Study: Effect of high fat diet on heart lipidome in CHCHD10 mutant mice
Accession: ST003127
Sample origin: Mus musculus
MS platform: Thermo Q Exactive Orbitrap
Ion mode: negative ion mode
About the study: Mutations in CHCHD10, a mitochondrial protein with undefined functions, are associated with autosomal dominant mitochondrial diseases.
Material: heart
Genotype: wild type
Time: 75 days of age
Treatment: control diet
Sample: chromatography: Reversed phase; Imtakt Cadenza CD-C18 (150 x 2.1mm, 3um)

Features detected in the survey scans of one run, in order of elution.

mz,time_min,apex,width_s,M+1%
872.487,16.48,2.8e5,9,64
747.497,16.49,5.0e5,14,-
1529.127,16.49,4.4e5,7,98
781.631,16.49,3.8e5,13,-
1572.170,16.49,2.8e5,6,92
311.169,16.49,2.7e5,28,-
810.566,16.49,1.3e5,12,-
873.549,16.51,2.9e5,11,57
722.614,16.51,2.5e5,13,-
215.010,16.51,2.2e5,211,-
207.635,16.51,2.1e5,7,-
206.768,16.53,1.5e5,6,-
772.608,16.53,8.3e4,8,-
1564.200,16.55,4.9e5,7,89
880.597,16.55,3.0e5,10,-
956.519,16.55,2.7e5,5,-
859.516,16.55,2.1e5,8,-
910.521,16.55,2.1e5,7,-
1466.969,16.55,2.0e5,9,-
671.466,16.57,4.7e5,13,36
206.894,16.57,3.2e5,9,-
825.954,16.57,2.7e5,6,-
219.014,16.57,2.1e5,22,-
723.497,16.59,5.0e5,10,55
878.534,16.59,2.0e5,9,-
828.192,16.59,1.8e5,5,-
213.826,16.63,2.7e5,6,-
213.147,16.67,1.2e5,10,-
221.641,16.69,4.7e5,11,-
221.515,16.69,2.6e5,9,-
920.566,16.70,5.7e5,17,83
842.547,16.70,5.3e5,15,-
884.849,16.70,4.7e5,10,44
832.503,16.72,4.4e5,11,-
856.589,16.72,4.2e5,13,-
763.050,16.72,1.7e5,8,-
205.148,16.74,3.5e5,7,-
761.954,16.76,3.5e5,9,-
1573.092,16.78,4.2e5,8,-
892.465,16.78,3.3e5,8,-
